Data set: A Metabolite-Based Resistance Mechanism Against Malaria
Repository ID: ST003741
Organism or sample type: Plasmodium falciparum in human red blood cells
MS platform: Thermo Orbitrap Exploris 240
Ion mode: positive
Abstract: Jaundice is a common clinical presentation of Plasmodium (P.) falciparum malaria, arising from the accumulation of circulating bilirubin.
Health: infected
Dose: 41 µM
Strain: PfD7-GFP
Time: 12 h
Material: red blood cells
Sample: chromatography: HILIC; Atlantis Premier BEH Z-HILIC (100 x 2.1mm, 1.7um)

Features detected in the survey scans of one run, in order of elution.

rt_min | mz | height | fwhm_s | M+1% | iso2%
15.79 | 845.9643 | 1.1e5 | 14 | - | -
15.79 | 795.3655 | 1.0e5 | 4 | - | -
15.79 | 858.3352 | 9.8e4 | 8 | - | -
15.79 | 203.2227 | 7.8e4 | 18 | - | -
15.79 | 888.5226 | 7.3e4 | 9 | - | -
15.79 | 273.1382 | 6.6e4 | 6 | - | -
15.81 | 843.7786 | 4.9e5 | 10 | 28 | -
15.81 | 503.3181 | 4.1e5 | 6 | 28 | -
15.81 | 723.2875 | 3.8e5 | 6 | - | -
15.81 | 891.0589 | 3.7e5 | 17 | - | -
15.81 | 797.3700 | 3.1e5 | 11 | - | -
15.81 | 842.9995 | 2.9e5 | 6 | 118 | -
15.81 | 757.1507 | 2.6e5 | 17 | - | -
15.81 | 891.1179 | 2.6e5 | 10 | 54 | -
15.81 | 800.2634 | 2.5e5 | 6 | - | -
15.81 | 714.5582 | 2.3e5 | 5 | 88 | -
15.81 | 843.0551 | 2.3e5 | 8 | 70 | -
15.81 | 838.9417 | 1.8e5 | 10 | - | -
15.81 | 721.2879 | 1.7e5 | 8 | - | -
15.81 | 175.1187 | 1.7e5 | 10 | - | -
15.81 | 892.2924 | 1.6e5 | 9 | - | -
15.81 | 714.4745 | 1.6e5 | 6 | 157 | -
15.81 | 796.2104 | 1.6e5 | 8 | - | -
15.81 | 759.1508 | 1.5e5 | 24 | 77 | -
15.81 | 844.3298 | 1.5e5 | 31 | - | -
15.81 | 800.1037 | 1.5e5 | 10 | - | -
15.81 | 780.0643 | 1.5e5 | 8 | - | -
15.81 | 893.9968 | 1.4e5 | 14 | - | -
15.81 | 840.3871 | 1.3e5 | 7 | - | -
15.81 | 896.4078 | 1.3e5 | 8 | - | -
15.81 | 845.6625 | 1.2e5 | 23 | 100 | -
15.81 | 888.2322 | 1.2e5 | 12 | - | -
15.81 | 893.8807 | 1.1e5 | 18 | - | -
15.81 | 156.0765 | 1.0e5 | 6 | - | -
15.81 | 796.4201 | 1.0e5 | 16 | - | -
15.81 | 798.0523 | 1.0e5 | 12 | - | -
15.81 | 896.2137 | 9.9e4 | 18 | - | -
15.81 | 122.0810 | 8.1e4 | 6 | - | -
15.81 | 68.3509 | 7.6e4 | 4 | - | -
15.81 | 805.4217 | 5.9e4 | 10 | - | -
15.82 | 893.3537 | 2.9e5 | 12 | - | -
15.82 | 842.7778 | 2.9e5 | 12 | - | -
15.82 | 714.6416 | 2.5e5 | 7 | - | -
15.82 | 759.7023 | 1.9e5 | 15 | - | -
15.82 | 841.8889 | 1.9e5 | 13 | - | -
15.82 | 846.9405 | 1.7e5 | 6 | - | -
15.82 | 800.3684 | 1.5e5 | 12 | - | -
15.82 | 889.9394 | 1.5e5 | 8 | - | -
15.82 | 838.8865 | 1.4e5 | 21 | - | -
15.82 | 796.3152 | 1.3e5 | 19 | - | -
15.82 | 841.9998 | 1.2e5 | 14 | - | -
15.82 | 760.3505 | 1.1e5 | 7 | - | -
15.82 | 891.8815 | 1.1e5 | 11 | - | -
15.82 | 801.3136 | 9.5e4 | 7 | - | -
15.84 | 759.3017 | 4.5e5 | 14 | - | -
15.84 | 893.1763 | 3.4e5 | 11 | - | -
15.84 | 893.4122 | 2.7e5 | 20 | 54 | -
15.84 | 890.4109 | 2.4e5 | 6 | - | -
15.84 | 798.4203 | 1.7e5 | 18 | - | -
15.84 | 840.3317 | 1.7e5 | 15 | - | -
15.84 | 420.2292 | 1.5e5 | 11 | - | -
15.84 | 843.3324 | 1.5e5 | 14 | - | -
15.84 | 891.8229 | 1.5e5 | 11 | - | -
15.84 | 723.5740 | 1.4e5 | 7 | - | -
15.84 | 632.1315 | 1.3e5 | 8 | - | -
15.84 | 188.1277 | 1.2e5 | 56 | - | -
15.84 | 841.8337 | 1.2e5 | 20 | - | -
15.84 | 844.2203 | 1.1e5 | 10 | 168 | -
15.84 | 893.8204 | 1.1e5 | 6 | - | -
15.84 | 651.1147 | 1.1e5 | 14 | - | -
15.85 | 890.5290 | 4.5e5 | 18 | - | -
15.85 | 891.0001 | 3.7e5 | 15 | 26 | -
15.85 | 757.1004 | 2.7e5 | 6 | - | -
15.85 | 896.3703 | 1.4e5 | 7 | - | -
15.85 | 892.8809 | 1.1e5 | 25 | - | -
15.85 | 893.6468 | 1.1e5 | 25 | - | -
15.85 | 268.1037 | 8.3e4 | 317 | - | -
15.85 | 832.4142 | 8.1e4 | 8 | - | -
15.85 | 839.6106 | 7.3e4 | 8 | - | -
15.87 | 799.4751 | 4.6e5 | 14 | - | -
15.87 | 759.3515 | 4.5e5 | 41 | - | -
15.87 | 843.8898 | 4.2e5 | 17 | - | -
15.87 | 841.7229 | 2.5e5 | 19 | - | -
15.87 | 799.7375 | 1.8e5 | 16 | - | -
15.87 | 798.1582 | 1.6e5 | 4 | - | -
15.87 | 757.0504 | 1.5e5 | 23 | - | -
15.87 | 840.2202 | 1.4e5 | 11 | - | -
15.87 | 721.1909 | 1.3e5 | 6 | - | -
15.87 | 723.4786 | 1.2e5 | 24 | - | -
15.87 | 889.7631 | 1.1e5 | 25 | - | -
15.87 | 756.5996 | 1.1e5 | 8 | - | -
15.87 | 800.3136 | 1.1e5 | 12 | - | -
15.87 | 891.2353 | 9.6e4 | 7 | - | -
15.87 | 847.0572 | 9.3e4 | 7 | - | -
15.87 | 804.7310 | 8.0e4 | 7 | - | -
15.88 | 797.3171 | 3.7e5 | 52 | - | -
15.88 | 194.1172 | 3.6e5 | 30 | - | -
15.88 | 796.8424 | 3.4e5 | 31 | - | -
15.88 | 843.4442 | 3.2e5 | 14 | 60 | -
15.88 | 890.4697 | 3.0e5 | 16 | - | -
15.88 | 799.6335 | 2.4e5 | 8 | - | -
15.88 | 846.7749 | 1.9e5 | 6 | - | -
15.88 | 798.6843 | 1.4e5 | 32 | - | -
15.88 | 798.2635 | 1.2e5 | 27 | - | -
15.88 | 889.7039 | 9.5e4 | 28 | - | -
15.88 | 847.2755 | 8.8e4 | 7 | - | -
15.88 | 843.1647 | 8.6e4 | 8 | - | -
15.88 | 800.4200 | 8.6e4 | 8 | - | -
15.90 | 893.4709 | 3.0e5 | 11 | - | -
15.90 | 857.8691 | 2.6e5 | 15 | - | -
15.90 | 842.3326 | 2.0e5 | 7 | - | -
15.90 | 894.0548 | 1.8e5 | 12 | - | -
15.90 | 798.1055 | 1.5e5 | 12 | - | -
15.90 | 888.4685 | 7.5e4 | 8 | - | -
15.90 | 125.0707 | 5.7e4 | 26 | - | -
15.91 | 797.4748 | 2.2e5 | 4 | - | -
15.91 | 844.2737 | 1.8e5 | 19 | - | -
15.91 | 762.0987 | 5.6e4 | 5 | - | -
15.93 | 892.9992 | 2.1e5 | 17 | - | -
15.93 | 842.6102 | 1.2e5 | 29 | - | -
15.93 | 894.2311 | 1.0e5 | 12 | - | -
15.93 | 795.4202 | 9.6e4 | 15 | - | -
15.93 | 802.0505 | 7.8e4 | 11 | - | -
15.93 | 838.6663 | 5.6e4 | 9 | - | -
15.93 | 173.0781 | 5.0e4 | 10 | - | -
15.95 | 799.1056 | 3.6e5 | 8 | - | -
15.95 | 840.9994 | 2.6e5 | 13 | - | -
15.95 | 840.5541 | 1.6e5 | 18 | - | -
15.95 | 840.6104 | 1.2e5 | 9 | - | -
15.95 | 759.9975 | 1.0e5 | 4 | - | -
15.95 | 848.9414 | 6.3e4 | 12 | - | -
15.95 | 758.7499 | 6.1e4 | 7 | - | -
15.95 | 162.9671 | 5.6e4 | 38 | - | -
15.95 | 794.5774 | 5.0e4 | 9 | - | -
15.96 | 799.5804 | 3.8e5 | 17 | - | -
15.96 | 757.5013 | 2.5e5 | 7 | - | -
15.96 | 800.4719 | 1.6e5 | 15 | - | -
15.96 | 846.9971 | 1.2e5 | 22 | - | -
15.96 | 802.1020 | 1.1e5 | 6 | - | -
15.96 | 892.5278 | 1.1e5 | 11 | - | -
15.96 | 846.6065 | 9.9e4 | 10 | 82 | -
15.96 | 759.1002 | 9.8e4 | 4 | - | -
15.96 | 891.4691 | 8.2e4 | 20 | - | -
15.96 | 760.2494 | 8.2e4 | 16 | - | -
15.96 | 794.6841 | 6.3e4 | 6 | - | -
15.96 | 309.2266 | 4.6e4 | 38 | - | -
15.98 | 721.2396 | 1.9e5 | 6 | - | -
15.98 | 723.2397 | 1.4e5 | 6 | - | -
15.98 | 842.1660 | 1.3e5 | 17 | - | -
15.98 | 838.2190 | 1.0e5 | 11 | - | -
15.98 | 796.4726 | 9.6e4 | 14 | - | -
15.98 | 800.5262 | 8.1e4 | 6 | - | -
15.99 | 844.6631 | 1.8e5 | 6 | - | -
15.99 | 798.9984 | 1.8e5 | 11 | - | -
15.99 | 723.1443 | 1.6e5 | 31 | - | -
15.99 | 799.7897 | 1.1e5 | 6 | - | -
15.99 | 894.4685 | 1.0e5 | 15 | - | -
15.99 | 847.1637 | 9.4e4 | 5 | - | -
15.99 | 802.2601 | 7.8e4 | 6 | - | -
15.99 | 847.6055 | 7.6e4 | 7 | - | -
15.99 | 755.7965 | 7.0e4 | 9 | - | -
16.01 | 841.6120 | 4.0e5 | 44 | - | -
16.01 | 888.2894 | 1.2e5 | 7 | - | -
16.01 | 843.2777 | 8.5e4 | 7 | - | -
16.01 | 802.4716 | 6.6e4 | 19 | - | -
16.01 | 840.1644 | 6.3e4 | 10 | - | -
16.01 | 892.5867 | 5.8e4 | 6 | - | -
16.02 | 723.3830 | 1.9e5 | 18 | - | -
16.02 | 798.0527 | 1.2e5 | 6 | - | -
16.02 | 798.2098 | 1.2e5 | 10 | - | -
16.02 | 846.8858 | 1.2e5 | 18 | - | -
16.02 | 843.2214 | 9.8e4 | 37 | - | -
16.02 | 797.8945 | 9.0e4 | 22 | - | -
16.02 | 896.7016 | 7.9e4 | 5 | - | -
16.02 | 892.7042 | 6.8e4 | 12 | - | -
16.02 | 126.0546 | 4.7e4 | 11 | - | -
16.04 | 757.5512 | 1.4e5 | 32 | - | -
16.04 | 838.9420 | 1.4e5 | 10 | - | -
16.04 | 889.8220 | 1.3e5 | 12 | - | -
16.04 | 797.5786 | 1.3e5 | 9 | - | -
16.04 | 796.3670 | 1.2e5 | 18 | - | -
16.04 | 859.6669 | 6.8e4 | 8 | - | -
16.04 | 839.4422 | 4.6e4 | 7 | - | -
16.05 | 799.5275 | 3.7e5 | 33 | - | -
16.05 | 798.5794 | 2.1e5 | 9 | - | -
16.05 | 799.8936 | 1.5e5 | 18 | - | -
16.05 | 889.9394 | 1.2e5 | 21 | - | -
16.05 | 797.9991 | 8.9e4 | 12 | - | -
16.05 | 890.0568 | 8.2e4 | 7 | - | -
16.05 | 889.1772 | 7.4e4 | 7 | - | -
16.05 | 143.1540 | 4.7e4 | 10 | - | -
16.07 | 757.3513 | 3.9e5 | 4 | - | -
16.07 | 802.3121 | 1.7e5 | 6 | - | -
16.07 | 798.6319 | 1.5e5 | 19 | - | -
16.07 | 841.8893 | 1.1e5 | 10 | - | -
16.07 | 757.0001 | 9.9e4 | 16 | - | -
16.07 | 892.1148 | 8.2e4 | 13 | - | -
16.07 | 840.8315 | 8.0e4 | 14 | - | -
16.07 | 400.0389 | 6.6e4 | 6 | - | -
16.07 | 839.1629 | 5.9e4 | 6 | - | -
16.08 | 378.0571 | 2.4e5 | 6 | - | -
16.08 | 798.5259 | 1.7e5 | 13 | - | -
16.08 | 758.3989 | 1.6e5 | 6 | - | -
16.08 | 842.9990 | 1.4e5 | 6 | - | -
16.08 | 757.6518 | 1.1e5 | 14 | - | -
16.08 | 758.5506 | 1.0e5 | 14 | - | -
16.08 | 882.5202 | 9.3e4 | 25 | - | -
16.08 | 891.6464 | 8.0e4 | 26 | - | -
16.08 | 394.0309 | 5.6e4 | 4 | - | -
16.08 | 895.6416 | 4.5e4 | 10 | - | -
16.10 | 892.2926 | 1.5e5 | 16 | - | -
16.10 | 893.9368 | 1.2e5 | 24 | - | -
16.10 | 888.1163 | 1.2e5 | 9 | - | -
16.10 | 795.9998 | 1.0e5 | 3 | - | -
16.10 | 846.4419 | 1.0e5 | 13 | - | -
16.10 | 805.8412 | 8.1e4 | 10 | - | -
16.10 | 800.6313 | 8.1e4 | 8 | - | -
16.10 | 616.1758 | 7.4e4 | 45 | - | -
16.10 | 837.9412 | 6.0e4 | 12 | - | -
16.11 | 758.5999 | 1.3e5 | 9 | - | -
16.11 | 841.9456 | 1.3e5 | 14 | - | -
16.11 | 802.5226 | 1.0e5 | 7 | - | -
16.11 | 891.2958 | 1.0e5 | 14 | - | -
16.11 | 847.0511 | 9.8e4 | 6 | - | -
16.11 | 795.7354 | 9.7e4 | 7 | - | -
16.11 | 896.7588 | 9.2e4 | 23 | - | -
16.11 | 887.2283 | 8.5e4 | 8 | - | -
16.11 | 800.2619 | 8.2e4 | 11 | - | -
16.11 | 891.5266 | 7.6e4 | 14 | - | -
16.11 | 839.6647 | 6.4e4 | 18 | - | -
16.13 | 798.3148 | 1.4e5 | 13 | - | -
16.13 | 721.3347 | 1.3e5 | 35 | - | -
16.13 | 802.4186 | 1.1e5 | 37 | - | -
16.13 | 428.0360 | 1.0e5 | 56 | - | -
16.13 | 891.3526 | 9.1e4 | 14 | - | -
16.13 | 838.7753 | 8.7e4 | 7 | - | -
16.13 | 794.0500 | 8.6e4 | 10 | - | -
16.13 | 801.7372 | 7.2e4 | 9 | - | -
16.13 | 794.6829 | 7.2e4 | 6 | - | -
16.13 | 839.0536 | 6.3e4 | 8 | - | -
16.13 | 797.9472 | 6.2e4 | 7 | - | -
16.13 | 798.8424 | 5.8e4 | 11 | - | -
16.13 | 845.9973 | 5.6e4 | 11 | - | -
16.15 | 194.1171 | 3.0e5 | 9 | - | -
16.15 | 842.1118 | 1.3e5 | 11 | - | -
16.15 | 758.6510 | 1.3e5 | 14 | - | -
16.15 | 896.1393 | 1.1e5 | 7 | - | -
16.15 | 892.4099 | 1.0e5 | 19 | - | -
16.15 | 796.1034 | 1.0e5 | 15 | - | -
16.15 | 800.3663 | 8.0e4 | 18 | - | -
16.15 | 761.5502 | 7.6e4 | 8 | - | -
16.15 | 802.3671 | 7.4e4 | 6 | - | -
16.16 | 797.7363 | 1.2e5 | 15 | - | -
16.16 | 894.5847 | 9.9e4 | 10 | - | -
16.16 | 894.3494 | 8.7e4 | 34 | - | -
16.16 | 846.0599 | 8.2e4 | 15 | - | -
16.16 | 800.0489 | 6.3e4 | 6 | - | -
16.18 | 759.5519 | 3.8e5 | 13 | - | -
16.18 | 840.3325 | 2.2e5 | 15 | - | -
16.18 | 723.3357 | 2.2e5 | 7 | - | -
16.18 | 846.9409 | 1.1e5 | 9 | - | -
16.18 | 893.7620 | 1.0e5 | 13 | - | -
16.18 | 838.8310 | 1.0e5 | 25 | - | -
16.18 | 891.5832 | 9.3e4 | 16 | - | -
16.18 | 845.0539 | 8.9e4 | 10 | - | -
16.18 | 896.5820 | 6.5e4 | 10 | - | -
16.19 | 757.4512 | 2.7e5 | 11 | - | -
16.19 | 714.7255 | 2.1e5 | 6 | - | -
16.19 | 892.1756 | 1.6e5 | 14 | - | -
16.19 | 892.5280 | 1.3e5 | 19 | - | -
16.19 | 798.8934 | 7.6e4 | 32 | - | -
16.19 | 846.2678 | 7.4e4 | 18 | - | -
16.19 | 798.2610 | 7.3e4 | 13 | - | -
16.19 | 780.0645 | 6.9e4 | 15 | - | -
16.19 | 804.6303 | 6.8e4 | 9 | - | -
16.19 | 758.7009 | 6.5e4 | 7 | - | -
16.19 | 760.1970 | 6.4e4 | 6 | - | -
16.19 | 845.8862 | 6.3e4 | 8 | - | -
16.19 | 139.9876 | 5.7e4 | 38 | - | -
16.19 | 847.7739 | 5.3e4 | 5 | - | -
16.19 | 143.9586 | 4.3e4 | 8 | - | -
16.21 | 757.4011 | 3.0e5 | 11 | - | -
16.21 | 844.2745 | 1.3e5 | 18 | 76 | -
16.21 | 840.6661 | 1.2e5 | 26 | - | -
16.21 | 849.3284 | 1.1e5 | 10 | - | -
16.21 | 796.4204 | 9.7e4 | 31 | - | -
16.21 | 894.2897 | 9.5e4 | 6 | - | -
16.21 | 70.0650 | 6.5e4 | 48 | - | -
16.21 | 801.9974 | 6.2e4 | 8 | - | -
16.22 | 841.0553 | 3.5e5 | 38 | - | -
16.22 | 843.3893 | 2.2e5 | 6 | - | -
16.22 | 797.8424 | 1.4e5 | 5 | - | -
16.22 | 896.4076 | 1.0e5 | 22 | - | -
16.22 | 894.1725 | 9.4e4 | 40 | - | -
16.22 | 798.7892 | 8.9e4 | 8 | - | -
16.22 | 832.2707 | 8.1e4 | 33 | - | -
16.22 | 832.4848 | 7.3e4 | 9 | - | -
16.24 | 840.3872 | 1.5e5 | 25 | - | -
16.24 | 842.1670 | 1.5e5 | 4 | - | -
16.24 | 892.8792 | 1.2e5 | 6 | - | -
16.24 | 800.1567 | 1.2e5 | 14 | - | -
16.24 | 850.3872 | 1.1e5 | 15 | - | -
16.24 | 723.0962 | 1.0e5 | 6 | - | -
16.24 | 888.1745 | 8.0e4 | 6 | - | -
16.24 | 894.4661 | 7.9e4 | 18 | - | -
16.24 | 858.0670 | 6.1e4 | 7 | - | -
16.25 | 759.6018 | 2.4e5 | 31 | - | -
16.25 | 757.0502 | 1.3e5 | 11 | - | -
16.25 | 844.9990 | 1.2e5 | 5 | - | -
16.25 | 802.3657 | 1.1e5 | 23 | - | -
16.25 | 841.9992 | 9.8e4 | 17 | - | -
16.25 | 838.1072 | 7.4e4 | 9 | - | -
16.25 | 846.0499 | 7.2e4 | 6 | - | -
16.25 | 837.1088 | 6.8e4 | 9 | - | -
16.25 | 832.4132 | 5.7e4 | 16 | - | -
16.25 | 273.2532 | 5.0e4 | 35 | - | -
16.27 | 838.1651 | 1.3e5 | 6 | - | -
16.27 | 837.1630 | 1.0e5 | 7 | - | -
16.27 | 802.5758 | 7.0e4 | 9 | - | -
16.27 | 885.5778 | 7.0e4 | 5 | - | -
16.27 | 839.0541 | 6.9e4 | 10 | 164 | -
16.27 | 896.0589 | 6.8e4 | 6 | - | -
16.27 | 173.0781 | 5.7e4 | 22 | - | -
16.27 | 888.2903 | 5.3e4 | 8 | - | -
16.27 | 845.3293 | 4.7e4 | 10 | - | -
16.28 | 723.1923 | 1.5e5 | 23 | 80 | -
16.28 | 800.5244 | 1.3e5 | 16 | - | -
16.28 | 796.2625 | 1.1e5 | 20 | - | -
16.28 | 888.7654 | 6.7e4 | 9 | - | -
16.28 | 186.2212 | 4.4e4 | 21 | - | -
16.30 | 194.1171 | 2.8e5 | 6 | - | -
16.30 | 759.1009 | 1.2e5 | 18 | - | -
16.30 | 850.3350 | 1.1e5 | 14 | - | -
16.30 | 890.3510 | 9.5e4 | 22 | - | -
16.30 | 888.0549 | 9.1e4 | 22 | - | -
16.30 | 762.1977 | 8.4e4 | 6 | - | -
16.30 | 889.7631 | 8.3e4 | 19 | - | -
16.30 | 759.8017 | 7.1e4 | 15 | - | -
16.30 | 893.8200 | 6.0e4 | 6 | - | -
16.32 | 714.8919 | 1.6e5 | 5 | - | -
16.32 | 842.2768 | 1.4e5 | 8 | - | -
16.32 | 893.8781 | 1.2e5 | 8 | - | -
16.32 | 896.8205 | 1.2e5 | 6 | - | -
16.32 | 797.5276 | 9.5e4 | 18 | - | -
16.32 | 845.1094 | 8.9e4 | 10 | - | -
16.32 | 799.8408 | 8.8e4 | 31 | - | -
16.32 | 889.6439 | 8.5e4 | 9 | - | -
16.32 | 799.9454 | 7.8e4 | 7 | - | -
16.32 | 851.5506 | 6.8e4 | 11 | - | -
16.32 | 846.4420 | 6.6e4 | 4 | - | -
16.32 | 143.9965 | 5.7e4 | 39 | - | -
16.33 | 757.2010 | 3.8e5 | 32 | - | -
16.33 | 796.8425 | 3.6e5 | 13 | - | -
16.33 | 893.1171 | 2.7e5 | 24 | - | -
16.33 | 779.3350 | 2.5e5 | 53 | - | -
16.33 | 721.1444 | 2.0e5 | 4 | - | -
16.33 | 844.3859 | 1.4e5 | 19 | - | -
16.33 | 846.8301 | 1.4e5 | 22 | - | -
16.33 | 838.9980 | 1.1e5 | 13 | - | -
16.33 | 760.0485 | 7.0e4 | 10 | - | -
16.33 | 894.4085 | 6.9e4 | 16 | - | -
16.33 | 144.0652 | 6.6e4 | 51 | - | -
16.33 | 892.7028 | 5.4e4 | 8 | - | -
16.35 | 759.7018 | 1.6e5 | 5 | - | -
16.35 | 144.9565 | 1.5e5 | 157 | - | -
16.35 | 841.8887 | 1.4e5 | 5 | - | -
16.35 | 896.4671 | 1.2e5 | 17 | - | -
16.35 | 240.1802 | 1.0e5 | 50 | - | -
16.35 | 893.6441 | 1.0e5 | 7 | - | -
16.35 | 801.3676 | 9.7e4 | 19 | - | -
16.35 | 797.9477 | 9.4e4 | 24 | - | -
16.35 | 758.7002 | 8.9e4 | 13 | - | -
16.35 | 838.9424 | 8.7e4 | 9 | - | -
16.35 | 840.1633 | 7.6e4 | 10 | 191 | -
16.35 | 250.1773 | 6.2e4 | 34 | - | -
16.36 | 843.2749 | 9.8e4 | 18 | - | -
16.36 | 794.7363 | 9.5e4 | 12 | - | -
16.36 | 760.4483 | 7.8e4 | 6 | - | -
16.36 | 895.4069 | 7.5e4 | 12 | - | -
16.36 | 848.8320 | 6.1e4 | 8 | - | -
16.36 | 889.9971 | 6.1e4 | 8 | - | -
16.38 | 845.7193 | 7.7e4 | 13 | - | -
16.38 | 801.5252 | 7.5e4 | 8 | - | -
16.38 | 804.1558 | 6.2e4 | 8 | - | -
16.38 | 233.6419 | 5.7e4 | 6 | - | -
16.38 | 805.5277 | 5.5e4 | 7 | - | -
16.39 | 840.4434 | 2.5e5 | 11 | - | -
16.39 | 64.0156 | 2.0e5 | 236 | - | -
16.39 | 840.6102 | 1.5e5 | 13 | - | -
16.39 | 838.6648 | 1.3e5 | 10 | - | -
16.39 | 889.5862 | 9.2e4 | 8 | - | -
16.39 | 845.0008 | 9.0e4 | 6 | - | -
16.39 | 848.0502 | 8.1e4 | 7 | - | -
16.39 | 858.1696 | 7.1e4 | 18 | - | -
16.39 | 793.2612 | 6.8e4 | 4 | - | -
16.39 | 858.4535 | 5.5e4 | 6 | - | -
16.39 | 801.9974 | 5.3e4 | 14 | - | -
16.39 | 849.3847 | 5.2e4 | 7 | - | -
16.39 | 118.1224 | 4.3e4 | 8 | - | -
16.41 | 846.3848 | 6.2e4 | 9 | - | -
